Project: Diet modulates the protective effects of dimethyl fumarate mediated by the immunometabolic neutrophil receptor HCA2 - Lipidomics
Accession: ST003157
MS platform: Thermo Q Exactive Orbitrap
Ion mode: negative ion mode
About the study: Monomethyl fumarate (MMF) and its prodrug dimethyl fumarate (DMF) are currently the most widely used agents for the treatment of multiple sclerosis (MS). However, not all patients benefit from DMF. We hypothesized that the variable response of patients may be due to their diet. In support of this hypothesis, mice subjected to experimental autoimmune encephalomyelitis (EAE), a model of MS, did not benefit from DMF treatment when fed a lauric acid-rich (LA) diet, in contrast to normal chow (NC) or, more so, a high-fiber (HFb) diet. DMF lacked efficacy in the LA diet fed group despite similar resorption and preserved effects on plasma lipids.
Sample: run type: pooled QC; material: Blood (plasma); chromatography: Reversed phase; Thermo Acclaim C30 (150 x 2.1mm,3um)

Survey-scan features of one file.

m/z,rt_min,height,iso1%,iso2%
630.8900,14.46,3.2e4,-,-
942.8579,14.46,3.2e4,-,-
698.8779,14.46,3.1e4,-,-
850.8252,14.46,2.8e4,-,-
602.9173,14.49,1.2e5,-,-
848.5856,14.49,8.9e4,64,-
860.8537,14.49,6.5e4,-,-
916.5744,14.49,5.8e4,56,-
928.8425,14.49,4.6e4,-,-
1052.5506,14.49,4.0e4,46,-
582.8843,14.49,3.5e4,-,-
996.8301,14.49,3.3e4,-,-
1120.5362,14.49,3.0e4,64,-
592.4629,14.49,2.8e4,-,-
384.9372,14.51,3.8e4,-,-
466.9409,14.51,3.8e4,-,-
702.5497,14.51,2.9e4,41,-
814.6470,14.56,1.1e5,46,-
665.3692,14.56,9.9e4,37,27
754.5805,14.56,9.2e4,51,16
792.6178,14.56,7.8e4,52,15
675.3979,14.56,6.9e4,47,-
846.6734,14.58,2.3e5,54,14
1482.9122,14.58,2.1e5,83,39
800.6675,14.58,2.0e5,45,13
766.5445,14.58,1.6e5,43,13
911.6548,14.58,1.5e5,54,17
984.7133,14.58,1.3e5,58,20
979.6419,14.58,9.2e4,51,15
783.6430,14.58,8.9e4,53,13
1047.6298,14.58,6.8e4,65,22
768.6410,14.58,6.3e4,52,16
1115.6169,14.58,6.2e4,52,19
656.5153,14.58,5.8e4,38,-
836.6446,14.58,5.7e4,58,42
914.6617,14.58,5.4e4,51,-
1052.7006,14.58,4.4e4,72,-
666.8446,14.58,4.0e4,-,-
1470.9125,14.58,3.0e4,90,-
680.8603,14.58,2.7e4,-,-
728.5650,14.60,3.0e5,46,-
796.5532,14.60,6.9e4,50,-
1183.6038,14.60,4.3e4,68,-
1251.5898,14.60,4.1e4,57,-
864.5403,14.60,3.6e4,48,-
1550.8972,14.60,3.3e4,-,-
932.5279,14.60,3.1e4,53,-
862.6024,14.60,3.0e4,46,-
1319.5784,14.60,2.8e4,63,-
940.5727,14.64,1.2e5,50,18
814.6020,14.64,1.1e5,51,-
1008.5600,14.64,9.4e4,59,19
1076.5481,14.64,7.7e4,56,16
578.8726,14.64,7.3e4,-,-
646.8608,14.64,6.6e4,-,-
714.8488,14.64,6.1e4,-,-
510.8843,14.64,5.7e4,-,-
1144.5353,14.64,5.5e4,54,-
874.8695,14.64,4.6e4,-,-
650.8726,14.64,3.2e4,-,-
632.9281,14.64,3.1e4,-,-
1280.5080,14.64,3.1e4,60,-
796.8524,14.64,2.8e4,-,-
872.5844,14.66,2.0e5,51,17
818.6314,14.66,1.5e5,-,-
1016.7319,14.66,5.6e4,64,-
782.8369,14.66,4.6e4,-,-
1212.5221,14.66,4.0e4,71,-
1348.4951,14.66,2.8e4,57,-
894.6636,14.69,1.1e5,55,-
682.5306,14.69,7.2e4,47,-
800.4344,14.69,2.8e4,-,-
819.6350,14.75,7.1e4,-,-
982.5404,14.78,1.5e5,40,-
914.5541,14.78,1.4e5,52,-
1050.5280,14.78,8.3e4,-,-
1118.5158,14.78,6.3e4,55,-
846.5654,14.81,3.1e5,48,-
1537.5507,14.81,1.8e5,68,-
1323.5598,14.81,1.3e5,-,-
1605.5377,14.81,1.3e5,70,-
1483.5824,14.81,1.1e5,82,-
1459.5345,14.81,8.2e4,79,53
1619.5512,14.81,7.7e4,-,-
1551.5669,14.81,6.8e4,-,-
1673.5291,14.81,6.8e4,-,-
667.5162,14.81,6.1e4,-,-
704.5616,14.81,5.9e4,-,-
1595.5092,14.81,4.7e4,-,-
1405.5591,14.81,3.7e4,-,-
1119.5968,14.85,2.5e5,49,35
1469.5627,14.85,2.4e5,73,29
1211.6305,14.85,2.2e5,63,16
1279.6164,14.85,2.1e5,55,-
1078.6258,14.85,2.0e5,41,27
1010.6393,14.85,1.9e5,54,-
1187.5846,14.85,1.8e5,54,43
1347.6036,14.85,1.8e5,63,-
1146.6140,14.85,1.6e5,64,-
1255.5699,14.85,1.6e5,58,44
1415.5920,14.85,1.5e5,53,-
1282.5852,14.85,1.2e5,-,-
1214.5999,14.85,1.1e5,74,-
1391.5452,14.85,1.1e5,56,49
824.6646,14.85,7.8e4,-,-
1105.6644,14.85,7.2e4,60,-
1344.5496,14.85,6.9e4,70,-
1173.6501,14.85,6.8e4,67,-
2021.2477,14.85,6.7e4,-,-
1259.5824,14.85,5.8e4,64,-
2002.2596,14.85,5.7e4,-,-
1241.6389,14.85,5.6e4,-,-
1173.8400,14.85,5.4e4,-,-
1351.5845,14.85,5.1e4,-,-
1527.5208,14.85,5.0e4,-,-
872.6404,14.85,4.8e4,-,-
1336.5963,14.85,4.8e4,-,-
1077.6102,14.85,4.7e4,-,-
1473.5479,14.85,4.6e4,-,-
1554.5333,14.85,4.5e4,-,-
941.6404,14.85,4.1e4,-,-
1136.5887,14.85,3.6e4,-,-
939.6792,14.89,3.1e5,57,18
1942.2987,14.89,3.1e5,123,65
915.6356,14.89,2.8e5,65,39
2010.2866,14.89,2.8e5,113,61
1007.6661,14.89,2.7e5,48,16
1143.6411,14.89,2.7e5,54,-
983.6221,14.89,2.5e5,63,49
2078.2753,14.89,2.5e5,93,64
1051.6104,14.89,2.3e5,66,52
874.6667,14.89,2.1e5,51,-
1075.6551,14.89,2.0e5,83,23
942.6535,14.89,1.8e5,49,-
2295.5736,14.89,1.5e5,98,101
1686.8691,14.89,1.5e5,95,26
1306.7658,14.89,1.5e5,-,-
2146.2613,14.89,1.4e5,106,75
742.5402,14.89,1.4e5,40,-
293.1756,14.89,1.4e5,-,-
987.6332,14.89,1.4e5,38,-
1025.5866,14.89,1.3e5,-,-
901.7030,14.89,1.3e5,47,-
1191.5957,14.89,1.1e5,41,-
1123.6091,14.89,1.1e5,56,-
1238.2744,14.89,1.0e5,104,-
2364.5639,14.89,9.8e4,-,-
957.6013,14.89,9.1e4,-,-
1272.2706,14.89,9.0e4,156,-
1171.2956,14.89,8.8e4,-,-
2214.2432,14.89,8.6e4,154,-
1055.6225,14.89,8.5e4,64,-
2282.2343,14.89,8.2e4,86,-
969.6899,14.89,8.2e4,-,-
1374.7545,14.89,8.2e4,-,-
1037.6777,14.89,7.4e4,44,-
936.6320,14.89,7.0e4,55,-
1933.2739,14.89,6.8e4,66,-
459.3273,14.89,6.7e4,-,-
1411.5299,14.89,6.1e4,82,-
650.6098,14.89,6.1e4,-,-
1395.5551,14.89,6.1e4,-,-
1309.6244,14.89,6.1e4,-,-
1953.2604,14.89,5.8e4,-,-
1755.8616,14.89,5.6e4,-,-
1327.5666,14.89,5.6e4,89,-
865.6425,14.89,5.4e4,-,-
1204.7860,14.89,5.1e4,-,-
798.5993,14.89,5.1e4,-,-
696.6151,14.89,4.3e4,-,-
1377.6144,14.89,4.2e4,-,-
1463.5418,14.89,4.0e4,-,-
1956.3083,14.89,4.0e4,-,-
409.3113,14.89,3.7e4,-,-
1139.5807,14.94,2.3e5,60,33
1071.5937,14.94,2.3e5,70,32
857.7456,14.94,1.6e5,-,-
1207.5691,14.94,1.5e5,64,43
1275.5525,14.94,1.3e5,66,42
840.6598,14.94,1.1e5,-,-
798.5643,14.94,1.0e5,-,-
1017.6221,14.94,9.8e4,55,-
920.6769,14.94,8.9e4,59,-
1070.5934,14.94,8.0e4,-,-
1153.5974,14.94,7.2e4,-,-
1002.6065,14.94,6.4e4,-,-
1486.5489,14.94,5.5e4,-,-
1221.5825,14.94,5.1e4,-,-
1289.5716,14.94,5.1e4,-,-
1891.3051,14.94,4.9e4,-,-
1138.5802,14.94,4.7e4,-,-
1145.5967,14.94,4.1e4,-,-
467.4471,14.94,3.9e4,-,-
1197.5470,14.94,3.3e4,-,-
664.5899,14.97,1.4e5,60,-
666.5128,14.97,1.2e5,-,-
1335.5927,14.97,1.1e5,-,-
1403.5828,14.97,9.2e4,-,-
1350.5736,14.97,8.7e4,-,-
1343.5411,14.97,8.1e4,-,-
1325.5588,14.97,6.7e4,-,-
802.5639,14.97,6.0e4,66,-
362.1667,14.97,5.4e4,-,-
2137.2289,14.97,5.3e4,-,-
1552.5690,14.97,4.9e4,-,-
1357.5573,14.97,4.2e4,-,-
874.5958,14.97,3.7e4,-,-
1365.9756,14.97,2.8e4,-,-
806.6096,15.00,1.7e5,61,37
618.5843,15.00,9.7e4,-,-
1283.5928,15.00,6.3e4,-,-
1467.9119,15.00,6.0e4,-,-
1418.5630,15.00,5.5e4,-,-
864.6135,15.00,4.6e4,-,-
624.5943,15.00,3.9e4,-,-
394.8910,15.02,8.6e4,-,-
992.7153,15.02,4.9e4,-,-
840.6151,15.02,4.7e4,-,-
408.9067,15.02,4.3e4,-,-
1528.5234,15.02,4.1e4,-,-
855.5957,15.02,3.2e4,-,-
1324.5625,15.05,7.6e4,-,-
800.6187,15.05,6.7e4,51,-
655.5645,15.05,6.1e4,-,-
774.5469,15.05,5.1e4,-,-
670.6002,15.05,3.6e4,-,-
1596.5115,15.05,2.7e4,-,-
638.5743,15.07,1.6e5,47,-
902.6125,15.07,1.2e5,56,-
592.5683,15.07,9.6e4,-,-
1279.8269,15.07,8.8e4,66,-
996.6159,15.07,7.6e4,69,-
769.6250,15.07,6.3e4,44,-
1712.3253,15.07,5.9e4,83,-
1539.5570,15.07,4.8e4,-,-
2053.2599,15.07,4.7e4,-,-
1487.5566,15.07,3.4e4,-,-
1337.5620,15.07,3.3e4,-,-
1269.5750,15.07,3.0e4,-,-
1555.5425,15.07,2.8e4,-,-
928.6285,15.11,1.4e5,51,-
774.6029,15.11,7.6e4,47,-
1644.3392,15.11,6.0e4,96,-
863.6881,15.11,5.2e4,50,-
1848.2973,15.11,5.2e4,103,-
845.6784,15.11,5.0e4,84,-
958.5406,15.11,4.9e4,-,-
1916.2836,15.11,4.5e4,127,-
628.5452,15.11,4.5e4,-,-
1106.5729,15.11,4.5e4,68,-
1050.6441,15.11,4.2e4,-,-
1780.3120,15.11,4.2e4,144,-
681.6194,15.11,4.2e4,-,-
1027.5957,15.11,3.8e4,-,-
1413.5385,15.11,2.7e4,-,-
822.5653,15.13,9.9e4,37,-
1117.6279,15.13,8.4e4,56,-
1185.6153,15.13,7.7e4,61,-
970.5999,15.13,7.6e4,53,-
1038.5867,15.13,5.8e4,75,-
890.5536,15.13,4.8e4,-,-
1755.3011,15.13,4.4e4,-,-
958.6116,15.13,4.2e4,85,-
1249.5435,15.13,3.9e4,59,-
831.7441,15.13,3.8e4,-,-
1985.2743,15.13,3.5e4,-,-
1618.3209,15.13,3.4e4,-,-
1174.5591,15.13,3.2e4,101,-
1026.5279,15.13,3.1e4,-,-
1569.4916,15.13,3.0e4,-,-
1239.5851,15.16,2.8e5,53,23
1307.5723,15.16,2.1e5,56,19
830.6746,15.16,2.1e5,-,-
916.5688,15.16,1.8e5,58,19
984.5561,15.16,1.4e5,52,22
876.6818,15.16,1.3e5,55,-
1052.5440,15.16,1.1e5,55,-
1120.5309,15.16,8.0e4,55,-
1093.5813,15.16,8.0e4,58,46
889.6220,15.16,6.6e4,55,-
1297.5440,15.16,6.5e4,49,46
913.6682,15.16,6.3e4,68,-
886.6562,15.16,6.1e4,-,-
1389.5770,15.16,5.7e4,75,-
977.5908,15.16,5.6e4,45,-
981.6541,15.16,5.2e4,56,-
1647.5119,15.16,4.6e4,71,-
1045.5791,15.16,4.4e4,-,-
1097.5940,15.16,4.1e4,-,-
1324.4898,15.16,3.5e4,-,-
1163.5684,15.16,3.3e4,-,-
1687.3154,15.16,2.9e4,-,-
1317.5281,15.16,2.7e4,-,-
1375.5604,15.20,1.9e5,53,24
1443.5487,15.20,1.4e5,59,-
1511.5377,15.20,1.0e5,49,-
1253.6020,15.20,7.8e4,49,-
1321.5899,15.20,7.4e4,-,-
1161.5678,15.20,7.1e4,-,-
1188.5173,15.20,6.5e4,-,-
1049.6428,15.20,6.2e4,-,-
1365.5309,15.20,6.0e4,55,-
1064.6040,15.20,5.9e4,69,-
680.6210,15.20,5.4e4,-,-
1457.5674,15.20,5.1e4,61,-
944.6703,15.20,4.8e4,-,-
822.6362,15.20,4.8e4,76,-
1525.5514,15.20,4.6e4,70,-
1256.5028,15.20,4.0e4,63,-
1501.5034,15.20,3.9e4,-,-
1823.2830,15.20,3.3e4,-,-
1230.5598,15.20,3.2e4,86,-
1447.5304,15.20,3.1e4,-,-
644.6001,15.23,2.5e5,47,17
1102.8530,15.23,1.1e5,67,27
1579.5261,15.23,6.4e4,77,-
804.5768,15.23,5.6e4,51,-
1132.5889,15.23,5.5e4,55,-
1433.5183,15.23,4.6e4,-,-
854.7605,15.23,4.3e4,-,-
1268.5651,15.23,3.6e4,-,-
1048.6072,15.23,3.6e4,-,-
734.5005,15.23,3.5e4,-,-
938.6090,15.23,3.5e4,-,-
1200.5768,15.23,3.5e4,-,-
990.6502,15.26,2.8e5,51,16
898.7014,15.26,2.1e5,63,17
868.6903,15.26,1.3e5,56,-
707.5964,15.26,1.2e5,43,-
680.5771,15.26,1.1e5,45,-
936.6758,15.26,1.0e5,51,-
1058.6380,15.26,8.5e4,76,-
912.6337,15.26,7.7e4,-,-
976.5838,15.26,6.3e4,-,-
1126.6242,15.26,5.2e4,-,-
1113.5649,15.26,5.2e4,-,-
980.6225,15.26,5.1e4,-,-
931.7044,15.26,4.8e4,-,-
972.5706,15.26,4.4e4,75,-
1004.6646,15.26,3.7e4,-,-
1112.5605,15.26,3.4e4,-,-
1593.5377,15.26,3.3e4,-,-
1180.5462,15.26,3.2e4,-,-
883.6944,15.29,6.2e4,57,-
908.5964,15.29,4.6e4,59,-
1181.5536,15.29,4.4e4,-,-
1396.3472,15.29,3.1e4,122,-
514.8951,15.29,2.9e4,-,-
1239.8338,15.31,6.4e4,74,32
772.5898,15.31,6.1e4,53,-
1193.8269,15.31,3.7e4,69,-
896.6795,15.31,2.8e4,-,-
691.5693,15.31,2.7e4,-,-
832.6112,15.36,7.7e4,56,-
776.5630,15.36,3.8e4,-,-
994.7308,15.36,3.0e4,-,-
1496.9243,15.41,5.6e4,87,45
872.5842,15.43,3.4e4,52,-
824.5822,15.46,1.5e5,54,-
804.5964,15.46,1.5e5,49,-
964.6353,15.46,1.4e5,54,19
872.6894,15.46,1.2e5,55,-
892.5699,15.46,9.3e4,52,-
960.5579,15.46,6.9e4,56,-
842.6763,15.46,6.2e4,54,-
1076.8392,15.46,5.6e4,69,-
1032.6223,15.46,4.8e4,64,-
1028.5462,15.46,4.8e4,75,-
1096.5333,15.46,4.6e4,47,-
681.5814,15.46,4.1e4,-,-
1485.9276,15.46,4.0e4,40,-
618.5856,15.46,3.7e4,62,-
942.6403,15.46,3.6e4,61,-
1164.5199,15.46,3.5e4,59,-
946.5574,15.46,3.4e4,-,-
1100.6104,15.46,3.2e4,-,-
886.6181,15.46,3.0e4,-,-
1232.5044,15.46,2.9e4,-,-
750.5475,15.49,7.8e4,38,-
664.5915,15.49,6.8e4,49,-
968.7150,15.49,5.6e4,56,-
828.5792,15.49,3.3e4,44,-
978.6484,15.49,3.3e4,47,-
905.6856,15.49,3.2e4,-,-
944.5593,15.49,3.1e4,-,-
814.6810,15.51,1.3e5,55,15
910.6591,15.51,1.1e5,54,-
866.6314,15.51,6.1e4,60,-
850.6560,15.51,4.1e4,-,-
929.6818,15.51,3.3e4,-,-
798.6595,15.54,1.3e5,48,26
882.5813,15.54,2.8e4,-,-
912.6737,15.57,5.4e4,-,-
1199.6261,15.57,4.9e4,-,-
1537.5534,15.57,4.4e4,-,-
927.6788,15.59,1.5e5,51,-
995.6654,15.59,8.5e4,49,23
1131.6396,15.59,6.9e4,37,-
1063.6533,15.59,6.6e4,42,-
814.6012,15.59,3.0e4,51,-
